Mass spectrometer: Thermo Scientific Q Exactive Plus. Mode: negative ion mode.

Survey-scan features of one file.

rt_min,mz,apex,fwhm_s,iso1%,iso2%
14.60,963.6432,9.8e4,6,61,-
14.61,473.3119,3.6e5,3,26,6
14.61,512.3224,1.8e5,3,31,-
14.61,567.3185,1.0e5,8,15,-
14.63,106.0409,6.1e5,2,-,-
14.63,412.2857,3.3e5,3,26,-
14.63,327.2904,8.6e4,3,-,-
14.63,554.3156,8.5e4,9,-,-
14.63,202.9083,1.1e5,13,-,-
14.64,144.9234,8.3e5,2,-,-
14.65,426.3017,8.5e4,2,35,-
14.65,566.3155,2.6e5,9,-,-
14.65,639.4951,1.8e5,11,51,9
14.66,106.0410,6.9e5,2,-,-
14.67,144.9234,9.0e5,7,-,-
14.67,303.2330,1.8e5,2,25,-
14.73,585.3431,1.7e5,3,40,10
14.74,106.0410,6.3e5,2,-,-
14.74,692.4008,1.4e5,3,46,13
14.74,675.3723,8.6e4,3,36,-
14.77,124.0015,5.8e5,5,-,-
14.77,101.9808,2.7e5,7,-,-
14.77,183.9344,2.4e5,66,-,-
14.78,116.9208,2.6e5,7,9,14
14.79,106.0409,2.3e5,2,-,-
14.79,231.9316,7.4e5,3,-,-
14.79,471.3324,5.3e5,3,27,5
14.79,507.3324,4.9e5,2,34,-
14.79,379.1580,3.4e5,3,23,-
14.79,455.3525,2.2e5,2,31,-
14.79,523.3407,1.8e5,2,34,-
14.79,145.9236,1.8e5,10,11,-
14.79,134.8946,1.6e5,19,-,-
14.79,377.2727,1.6e5,4,23,-
14.79,501.3583,1.6e5,2,33,-
14.79,187.9418,1.4e5,3,-,-
14.79,398.1319,1.1e5,3,25,29
14.79,134.8650,1.0e5,7,-,-
14.79,505.2630,9.7e4,7,29,-
14.79,265.1478,8.7e4,3,16,-
14.80,116.9208,3.1e5,5,7,12
14.80,101.9337,2.9e5,7,5,-
14.80,99.9257,2.5e5,21,5,-
14.80,132.8678,1.7e5,7,-,-
14.80,279.2328,1.6e5,4,22,-
14.80,113.9261,1.3e5,11,-,-
14.80,98.9391,1.1e5,9,-,-
14.80,117.9190,8.2e4,10,-,-
14.84,473.3118,9.8e4,6,-,-
14.84,391.2619,2.5e5,3,24,32
14.85,512.3228,9.5e4,4,27,-
14.86,107.0363,8.9e4,4,-,-
14.86,365.2463,8.1e4,2,23,40
14.88,397.2264,1.8e5,5,18,5
14.89,479.3589,1.5e5,3,28,-
14.89,503.2140,1.3e5,4,37,20
14.89,518.3699,9.9e4,2,26,6
14.89,625.5158,9.1e4,6,37,10
14.89,106.0410,6.1e5,1,-,-
14.89,606.2412,5.8e5,3,49,20
14.89,116.9284,4.1e5,14,-,-
14.90,144.9234,9.3e5,6,-,-
14.93,299.2591,8.7e4,3,19,-
14.94,258.9949,9.2e4,20,-,-
14.94,151.9965,1.9e5,23,5,-
14.94,298.0057,1.8e5,20,-,-
14.95,325.1842,8.9e5,15,18,2
14.95,375.1847,2.4e5,6,-,-
14.95,421.1903,9.1e4,6,28,-
14.96,106.0410,8.5e5,1,-,-
14.96,173.9784,1.2e5,20,-,-
14.97,124.0015,7.4e5,6,3,-
15.01,144.9234,7.7e5,8,-,-
15.01,124.0015,7.5e5,14,-,-
15.01,84.9907,5.7e5,17,1,-
15.01,101.9808,4.3e5,16,-,-
15.01,191.0075,4.1e5,21,7,-
15.02,196.0363,2.7e5,5,7,-
15.02,168.9867,1.3e5,20,-,-
15.04,106.0410,5.2e5,2,-,-
15.04,152.9781,1.4e5,21,-,-
15.05,549.3643,1.1e5,3,32,8
15.05,219.9840,9.7e4,20,8,-
15.06,699.5204,1.0e5,11,49,-
15.12,144.9235,5.6e5,2,-,-
15.16,116.9285,1.8e5,3,-,-
15.18,144.9234,5.4e5,3,-,-
15.18,299.2592,1.7e5,3,19,-
15.18,481.1572,1.6e5,3,33,13
15.18,107.0363,1.0e5,3,-,-
15.18,145.0516,1.0e5,2,-,-
15.18,101.9808,3.3e5,5,-,-
15.20,372.3119,1.1e5,4,23,-
15.21,146.9659,1.4e5,21,-,-
15.24,394.3325,2.9e5,2,26,-
15.24,355.1582,2.4e5,4,22,-
15.24,509.2884,2.1e5,4,24,4
15.24,586.5052,2.0e5,3,38,8
15.24,475.3274,1.2e5,2,29,-
15.25,116.9284,5.1e5,4,-,-
15.25,231.9317,4.9e5,4,-,-
15.25,255.2330,2.9e5,2,17,-
15.25,293.1793,2.4e5,3,15,-
15.25,339.1999,2.2e5,3,21,5
15.25,265.1480,1.9e5,3,12,5
15.25,101.9337,1.8e5,14,-,-
15.25,616.5155,1.4e5,3,43,9
15.25,465.3043,1.4e5,3,34,-
15.25,477.3045,1.3e5,3,30,-
15.25,113.9262,1.3e5,14,-,-
15.25,128.0353,1.1e5,3,-,-
15.25,475.2887,1.1e5,3,34,-
15.25,311.1687,1.1e5,3,17,-
15.25,493.3357,8.7e4,3,39,-
15.25,433.3451,8.2e4,3,24,-
15.25,377.2728,8.1e4,3,22,-
15.26,481.1570,3.9e5,2,33,13
15.26,116.9208,2.9e5,15,-,-
15.26,187.9419,1.0e5,4,-,-
15.28,132.8678,9.9e4,7,-,-
15.29,84.9907,2.4e5,5,-,-
15.30,124.0015,3.9e5,3,3,-
15.30,101.9808,2.2e5,3,-,-
15.30,191.0075,1.8e5,3,6,-
15.30,83.0251,8.6e4,3,-,-
15.32,146.9660,1.1e5,4,-,-
15.32,107.0363,1.1e5,4,-,-
15.32,145.0518,1.0e5,3,-,-
15.35,116.9285,3.6e5,4,-,-
15.35,265.1481,1.3e5,3,13,5
15.35,381.1740,1.3e5,4,24,-
15.35,339.2000,1.2e5,3,18,4
15.35,293.1793,1.1e5,3,15,-
15.36,467.2779,9.9e4,3,26,5
15.36,281.2487,9.5e4,3,18,-
15.39,101.9808,1.6e5,3,-,-
15.39,146.9660,8.0e4,4,-,-
15.42,381.1739,1.3e5,3,25,-
15.43,107.0363,1.7e5,5,-,-
15.43,145.0519,1.6e5,3,-,-
15.43,131.0363,1.4e5,2,-,-
15.43,90.0097,9.7e4,4,-,-
15.46,124.0015,3.2e5,3,-,-
15.46,90.0097,2.3e5,2,-,-
15.46,145.0518,2.1e5,2,-,-
15.46,131.0361,2.0e5,2,-,-
15.46,116.0253,1.2e5,2,-,-
15.46,83.0251,1.2e5,2,-,-
15.46,130.0410,1.0e5,7,-,-
15.46,92.0253,8.0e4,2,-,-
15.47,196.0364,1.8e5,5,8,-
15.48,710.5363,1.3e5,7,51,-
15.49,84.9907,1.5e5,17,-,-
15.50,337.2055,1.4e5,7,16,-
15.50,90.0097,1.4e5,2,-,-
15.50,131.0363,1.2e5,2,-,-
15.50,145.0519,1.1e5,2,6,-
15.50,483.3150,9.6e4,11,-,-
15.50,107.0363,9.2e4,3,-,-
15.53,144.9234,3.8e5,5,-,-
15.53,169.0255,4.9e5,9,-,-
15.54,131.0360,8.3e4,2,-,-
15.54,107.0362,8.0e4,2,-,-
15.59,106.0410,8.9e5,2,5,-
15.59,131.0361,9.2e4,2,-,-
15.62,144.9234,5.0e5,7,-,-
15.63,653.5108,2.7e5,4,39,10
15.63,497.2943,1.4e5,4,29,4
15.63,131.0361,8.6e4,2,-,-
15.65,701.5360,2.8e5,12,51,14
15.69,740.5471,1.0e5,10,51,-
15.77,90.0097,1.6e5,3,-,-
15.77,131.0363,1.3e5,3,6,-
15.77,124.0015,2.5e5,10,-,-
15.78,145.0519,9.5e4,4,-,-
15.80,639.5316,1.5e5,9,37,-
15.80,511.3099,1.4e5,13,37,-
15.82,144.9234,3.3e5,7,-,-
15.82,577.3743,2.6e5,3,34,8
15.86,107.0363,9.2e4,3,-,-
15.88,124.0015,2.3e5,5,-,-
15.90,145.0520,1.6e5,5,-,-
15.90,90.0097,1.5e5,3,-,-
15.90,131.0363,1.5e5,5,-,-
15.90,116.0253,1.0e5,3,-,-
15.90,83.0251,9.8e4,6,5,-
15.90,107.0443,8.9e4,2,-,-
15.92,124.0015,2.7e5,4,-,-
15.95,90.0097,1.4e5,1,-,-
15.98,196.0364,1.9e5,6,7,-
15.99,84.9907,1.2e5,16,-,-
16.00,124.0015,3.0e5,6,-,-
16.00,144.9234,2.8e5,6,-,-
16.00,191.0075,1.5e5,24,-,-
16.01,90.0097,8.2e4,2,-,-
16.01,84.9907,1.3e5,4,-,-
16.07,327.2906,2.2e5,3,21,3
16.08,525.3256,3.2e5,4,32,4
16.08,339.1999,2.5e5,3,20,5
16.08,600.5210,1.9e5,3,36,10
16.08,573.4525,1.9e5,4,43,-
16.08,116.9208,1.9e5,6,8,2
16.08,231.9317,1.6e5,5,-,-
16.08,265.1480,1.4e5,4,13,5
16.08,383.1896,1.3e5,4,22,-
16.08,593.4787,1.2e5,3,37,8
16.08,99.9258,1.1e5,8,7,-
16.08,293.1793,8.6e4,4,16,-
16.08,321.2106,8.3e4,3,17,-
16.09,101.9337,1.2e5,6,6,-
16.10,144.9234,8.7e5,6,1,1
16.10,145.9236,1.0e5,6,10,-
16.11,145.0520,1.9e5,4,8,-
16.11,107.0363,1.8e5,4,4,11
16.11,131.0363,1.8e5,2,5,-
16.11,90.0097,1.6e5,4,-,-
16.11,116.9285,1.3e5,7,-,-
16.11,130.0410,8.1e4,2,-,-
16.12,676.4063,2.8e5,3,38,10
16.12,183.9344,1.9e5,8,-,-
16.14,124.0015,1.9e5,2,-,-
16.15,639.5315,1.1e5,6,42,9
16.18,169.0255,4.9e5,64,-,-
16.20,124.0015,3.2e5,4,-,-
16.21,145.0520,1.7e5,1,-,-
16.21,131.0362,1.6e5,2,-,-
16.21,84.9907,1.3e5,7,-,-
16.21,116.0253,1.1e5,1,-,-
16.21,130.0410,8.9e4,1,-,-
16.21,90.0097,1.6e5,2,-,-
16.21,83.0251,1.1e5,2,-,-
16.28,144.9234,3.3e5,2,-,-
16.30,619.4214,1.8e5,5,39,9
16.30,658.4325,1.0e5,4,41,9
16.30,145.0519,9.3e4,3,-,-
16.30,131.0362,9.2e4,3,-,-
16.32,583.2563,1.2e5,3,38,8
16.34,90.0097,1.1e5,2,-,-
16.34,131.0362,9.9e4,1,-,-
16.34,145.0518,8.1e4,2,-,-
16.39,124.0015,3.2e5,8,-,-
16.39,84.9907,1.3e5,5,-,-
16.39,485.2827,1.3e5,15,36,6
16.40,144.9234,3.3e5,7,-,-
16.41,124.0015,3.5e5,2,-,-
16.42,90.0097,1.4e5,1,-,-
16.42,116.0254,9.5e4,1,-,-
16.42,92.0254,8.4e4,1,-,-
16.43,84.9907,1.4e5,2,-,-
16.46,144.9234,3.4e5,4,-,-
16.46,84.9907,1.4e5,3,-,-
16.49,90.0097,8.7e4,2,-,-
16.51,144.9235,3.7e5,8,-,-
16.55,131.0364,1.2e5,3,-,-
16.55,145.0520,1.2e5,3,-,-
16.56,90.0097,1.6e5,2,-,-
16.56,116.0254,1.1e5,2,4,-
16.56,130.0410,8.0e4,2,-,-
16.60,84.9907,1.7e5,2,-,-
16.60,145.0516,1.2e5,2,-,-
16.60,131.0359,1.0e5,2,-,-
16.61,443.2475,2.0e5,8,30,9
16.61,489.2531,1.1e5,8,38,14
16.61,528.2640,1.1e5,5,38,14
16.63,144.9234,3.7e5,2,-,-
16.64,196.0364,2.1e5,7,-,-
16.67,124.0015,5.0e5,17,-,-
16.67,298.0058,1.4e5,12,12,-
16.67,90.0097,1.2e5,2,-,-
16.67,131.0362,1.0e5,2,5,-
16.68,84.9907,2.1e5,8,-,-
16.68,116.0254,9.0e4,3,-,-
16.71,106.0410,4.5e5,2,-,-
16.72,169.0255,4.1e5,3,-,-
16.76,90.0097,1.1e5,2,-,-
16.76,131.0363,9.4e4,2,-,-
16.76,145.0519,9.4e4,2,-,-
16.77,144.9234,4.7e5,8,-,-
16.77,607.4216,3.0e5,6,40,9
16.77,646.4324,1.5e5,6,44,10
16.81,145.0519,1.6e5,1,8,-
16.81,131.0363,1.3e5,1,-,-
16.81,90.0097,1.3e5,1,3,-
16.81,107.0362,8.3e4,1,-,-
16.86,89.0244,8.3e4,18,-,-
16.87,144.9234,4.9e5,3,-,-
16.87,90.0097,1.7e5,2,-,-
16.87,131.0360,1.1e5,2,-,-
16.87,145.0516,9.9e4,3,-,-
16.89,144.9234,5.1e5,5,-,-
16.90,619.4213,2.0e5,6,38,-
16.90,658.4323,1.0e5,6,-,-
16.92,90.0097,1.2e5,2,-,-
16.92,131.0361,8.3e4,2,-,-
16.94,169.0255,5.1e5,12,-,-
16.95,145.0520,1.5e5,2,-,-
16.95,90.0097,1.5e5,2,-,-
16.95,83.0251,1.2e5,3,-,-
16.95,130.0411,8.7e4,2,-,-
16.95,116.0254,8.6e4,2,8,-
16.96,124.0015,6.9e5,11,-,-
16.96,131.0364,1.3e5,2,-,-
16.96,99.9258,9.0e4,9,5,-
16.98,196.0365,2.2e5,4,8,-
17.02,106.0410,6.2e5,1,-,-
17.02,99.9258,8.2e4,2,-,-
17.03,100.9336,5.5e5,2,-,-
17.06,124.0015,8.8e5,16,-,-
17.06,106.0410,5.4e5,2,-,-
17.06,191.0075,4.6e5,20,-,-
17.11,106.0410,8.7e5,2,-,-
17.12,84.9907,4.3e5,17,-,-
17.12,355.3219,8.4e4,5,23,-
17.12,326.9824,8.1e4,18,-,-
17.13,144.9234,5.3e5,11,-,-
17.13,405.0041,9.0e4,18,-,-
17.15,653.5474,1.4e5,9,42,-
17.15,90.0097,1.1e5,2,-,-
17.15,131.0362,1.0e5,2,-,-
17.15,145.0519,9.4e4,2,9,-
17.18,557.4575,1.3e5,6,39,9
17.19,84.9907,4.4e5,3,-,-
17.21,144.9234,6.2e5,5,-,-
17.21,152.9781,1.2e5,19,3,-
17.21,258.9949,8.9e4,19,9,-
17.22,84.9907,4.6e5,3,-,-
17.22,298.0058,2.4e5,20,10,-
17.22,173.9785,1.1e5,19,5,-
17.22,219.9840,9.4e4,19,-,-
17.23,151.9965,1.3e5,20,-,-
17.26,144.9234,6.9e5,3,-,-
17.29,660.4481,3.5e5,6,42,11
17.30,621.4371,8.1e5,6,40,9
17.32,106.0410,7.9e5,2,5,-
17.33,116.9285,1.4e5,6,-,-
17.33,99.9258,1.2e5,20,5,3
17.34,100.9336,8.6e5,19,-,-
17.34,144.9234,7.3e5,7,-,-
17.35,116.9208,1.6e5,34,-,-
17.35,84.0090,8.9e5,5,4,-
17.36,84.9907,3.2e5,3,-,-
17.37,131.0360,1.5e5,2,-,-
17.37,90.0097,1.5e5,2,-,-
17.37,145.0516,1.4e5,2,-,-
17.37,116.0253,9.0e4,2,5,-
17.40,84.9907,5.2e5,1,-,-
17.42,191.0075,7.5e5,39,7,-
17.42,151.9965,2.0e5,7,-,-
17.42,101.9808,1.4e5,27,-,-
17.44,106.0410,6.0e5,3,-,-
17.44,131.0363,8.3e4,3,-,-
17.45,799.5923,1.1e5,4,41,15
17.48,84.0090,6.2e5,5,-,-
17.49,653.5473,5.8e5,9,43,10
17.49,614.5365,9.7e4,9,-,-
17.50,100.9336,7.0e5,2,-,-
17.51,144.9235,5.8e5,5,-,-
17.51,80.0118,1.3e5,39,3,-
17.51,90.0097,1.0e5,4,-,-
17.52,84.9908,6.4e5,2,-,-
17.52,131.0362,9.9e4,4,-,-
17.52,145.0519,8.7e4,4,-,-
17.54,84.0090,5.8e5,4,-,-
17.57,151.9965,2.2e5,6,-,-
17.58,106.0410,8.5e5,2,-,-
17.59,84.9907,6.9e5,6,-,-
17.59,116.9285,1.5e5,15,-,-
17.61,116.9208,1.5e5,7,-,-
17.61,131.0360,1.1e5,2,-,-
17.61,145.0516,9.6e4,2,-,-
17.62,124.0016,9.3e5,14,-,-
17.65,145.9836,1.0e5,15,3,-
17.67,99.9258,1.4e5,12,4,-
17.67,151.9965,2.4e5,7,-,-
17.67,116.9208,1.6e5,4,-,-
17.67,112.9877,9.3e4,3,-,-
17.68,84.9907,6.9e5,9,-,-
17.71,83.0251,8.3e4,3,-,-
17.71,151.9966,2.6e5,3,-,-
17.71,131.0363,9.1e4,2,-,-
17.71,145.0520,8.3e4,2,-,-
17.73,196.0365,2.4e5,6,7,-
17.75,151.9965,2.3e5,2,-,-
17.77,106.0410,5.4e5,2,-,-
17.78,84.9908,6.6e5,2,-,-
17.83,101.9337,1.1e5,4,-,-
17.83,90.0098,9.7e4,2,-,-
17.84,89.0244,8.7e4,3,-,-
17.85,557.4576,2.1e5,26,39,10
17.87,124.0016,8.7e5,3,-,-
17.87,144.9235,8.2e5,22,-,-
17.87,131.0364,1.2e5,7,-,-
17.87,145.0519,1.0e5,3,-,-
17.90,116.9208,1.8e5,8,-,-
17.90,144.9235,8.9e5,5,-,-
17.92,760.5803,8.1e4,6,48,13
17.97,124.0016,8.4e5,8,-,-
17.97,298.0058,3.4e5,31,9,-
17.97,142.9676,1.4e5,93,5,-
17.97,145.9836,1.2e5,17,-,-
